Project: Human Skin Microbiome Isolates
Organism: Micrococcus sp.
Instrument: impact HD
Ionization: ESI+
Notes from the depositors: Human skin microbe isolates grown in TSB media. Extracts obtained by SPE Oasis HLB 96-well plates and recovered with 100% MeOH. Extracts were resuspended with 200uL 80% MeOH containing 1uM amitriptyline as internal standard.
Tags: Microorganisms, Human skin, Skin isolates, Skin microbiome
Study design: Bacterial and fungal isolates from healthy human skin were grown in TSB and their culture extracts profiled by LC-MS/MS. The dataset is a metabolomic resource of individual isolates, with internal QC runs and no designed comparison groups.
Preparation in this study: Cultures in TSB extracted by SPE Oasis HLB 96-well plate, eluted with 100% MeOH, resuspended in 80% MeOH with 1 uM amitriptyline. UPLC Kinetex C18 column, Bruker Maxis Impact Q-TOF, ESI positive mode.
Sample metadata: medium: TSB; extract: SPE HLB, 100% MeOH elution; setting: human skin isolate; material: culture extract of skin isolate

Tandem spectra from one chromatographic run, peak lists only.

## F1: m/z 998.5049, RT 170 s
Product m/z,I
314.162,70
342.176,51
597.270,93
630.329,136
684.348,83
710.357,168
711.361,62
866.448,111
981.477,56
998.503,1000

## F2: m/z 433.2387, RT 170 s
Product m/z,I
70.032,284
110.044,165
120.054,120
129.077,148
141.078,146
143.094,128
169.076,130
217.118,92
263.126,1000
264.128,184

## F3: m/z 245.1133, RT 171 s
Product m/z,I
70.032,145
98.030,55
103.025,82
120.054,516
153.043,119
154.051,1000
155.054,63
172.091,200
217.117,89
245.113,106

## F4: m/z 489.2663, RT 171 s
Product m/z,I
70.031,258
116.044,173
120.054,198
136.051,345
183.129,319
211.127,279
233.113,325
245.114,1000
246.117,178
261.110,171

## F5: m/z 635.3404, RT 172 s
Product m/z,I
183.130,642
211.127,753
217.103,446
292.117,478
293.102,444
310.129,405
314.160,1000
339.193,424
520.274,386
633.360,738

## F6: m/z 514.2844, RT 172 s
Product m/z,I
70.032,530
86.065,493
129.077,295
148.037,326
155.059,324
183.129,478
197.109,286
212.086,583
229.138,1000
244.115,289

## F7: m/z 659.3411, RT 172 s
Product m/z,I
70.032,55
171.092,40
217.117,226
245.099,1000
246.102,124
268.152,85
392.175,58
489.231,151
490.234,47
657.324,52

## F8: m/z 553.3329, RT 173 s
Product m/z,I
183.130,168
211.127,185
212.086,406
229.139,1000
230.142,146
309.136,163
325.177,195
343.188,111
440.246,184
553.332,238

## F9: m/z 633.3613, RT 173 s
Product m/z,I
183.130,891
211.127,1000
292.118,677
293.102,599
310.129,548
314.160,339
339.193,561
452.282,229
520.274,459
633.361,758

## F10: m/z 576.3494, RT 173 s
Product m/z,I
110.044,360
178.114,203
183.130,676
211.127,794
223.139,1000
224.142,154
229.139,159
251.136,847
326.197,384
576.350,179

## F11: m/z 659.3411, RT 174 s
Product m/z,I
70.032,55
171.092,39
217.117,228
245.099,1000
246.102,129
268.152,86
392.175,57
489.231,142
490.234,49
657.322,123

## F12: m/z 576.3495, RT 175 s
Product m/z,I
110.044,380
116.044,172
178.114,206
183.130,713
211.127,768
223.139,1000
224.141,158
244.114,259
251.136,830
326.197,368

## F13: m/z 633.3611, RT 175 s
Product m/z,I
70.031,149
183.130,378
211.127,409
217.103,390
292.117,224
293.103,180
310.130,157
314.161,1000
339.194,164
633.362,221

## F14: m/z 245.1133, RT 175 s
Product m/z,I
70.032,161
98.031,260
103.026,94
120.054,963
121.058,72
153.043,129
154.051,1000
172.091,180
217.117,76
245.114,102

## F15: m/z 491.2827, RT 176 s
Product m/z,I
70.032,166
120.054,168
136.051,220
183.130,119
217.117,92
229.138,442
235.128,75
245.114,1000
246.117,151
266.100,84

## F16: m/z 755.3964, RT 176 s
Product m/z,I
184.088,108
212.086,684
229.139,1000
230.142,128
244.115,207
343.188,83
440.245,814
441.248,212
527.244,89
755.395,92

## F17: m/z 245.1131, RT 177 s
Product m/z,I
70.032,159
98.031,281
103.026,110
120.054,997
153.043,129
154.051,1000
155.054,71
172.091,168
217.116,73
245.113,91

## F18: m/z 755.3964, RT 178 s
Product m/z,I
212.086,691
229.139,1000
230.097,141
243.119,218
244.115,712
301.139,342
356.209,128
440.245,801
441.248,209
755.405,132

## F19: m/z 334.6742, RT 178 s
Product m/z,I
70.031,291
86.065,251
141.079,179
156.079,296
167.060,375
184.087,265
195.058,166
201.105,1000
212.086,506
229.139,471

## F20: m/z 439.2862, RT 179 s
Product m/z,I
70.032,209
86.065,104
98.031,88
126.029,94
183.129,243
211.127,153
229.139,1000
230.142,146
326.197,618
327.201,129

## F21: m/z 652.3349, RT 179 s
Product m/z,I
136.051,203
183.129,230
211.127,349
233.113,125
261.110,95
279.122,1000
280.125,169
374.199,123
442.192,115
652.335,193

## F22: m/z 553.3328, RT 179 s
Product m/z,I
70.032,43
155.095,37
183.093,40
195.094,42
200.121,253
228.118,69
229.139,771
230.142,116
326.197,1000
327.200,225

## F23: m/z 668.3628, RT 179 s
Product m/z,I
184.088,115
201.105,89
212.086,521
229.138,1000
230.142,130
244.115,78
245.099,81
343.188,70
440.245,369
441.247,96

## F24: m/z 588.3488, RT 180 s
Product m/z,I
183.130,624
199.089,384
211.127,640
217.116,347
227.086,568
235.140,302
263.136,736
279.122,306
326.197,262
344.172,1000

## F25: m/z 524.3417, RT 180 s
Product m/z,I
70.032,88
116.044,151
169.112,1000
170.116,115
185.145,237
197.110,700
198.113,91
213.143,236
310.202,174
312.181,175

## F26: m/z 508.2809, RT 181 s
Product m/z,I
136.051,839
155.059,352
183.130,341
217.117,741
233.113,366
244.151,1000
245.114,321
261.110,368
337.214,796
365.210,564

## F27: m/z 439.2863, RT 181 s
Product m/z,I
70.032,182
86.065,138
116.044,151
183.129,1000
184.133,133
211.127,839
212.130,126
229.139,517
324.218,99
326.197,284

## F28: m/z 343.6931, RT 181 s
Product m/z,I
70.032,522
112.059,223
155.059,236
157.086,187
169.087,461
186.115,176
197.085,364
214.113,1000
229.138,584
311.172,179

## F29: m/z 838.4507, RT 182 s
Product m/z,I
230.098,311
245.114,128
252.120,119
337.214,606
365.211,673
366.214,140
594.324,1000
595.327,313
609.339,275
838.450,827

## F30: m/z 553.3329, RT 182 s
Product m/z,I
70.032,56
126.029,36
195.094,41
200.121,205
201.106,37
228.118,56
229.139,812
230.142,105
326.197,1000
327.200,206
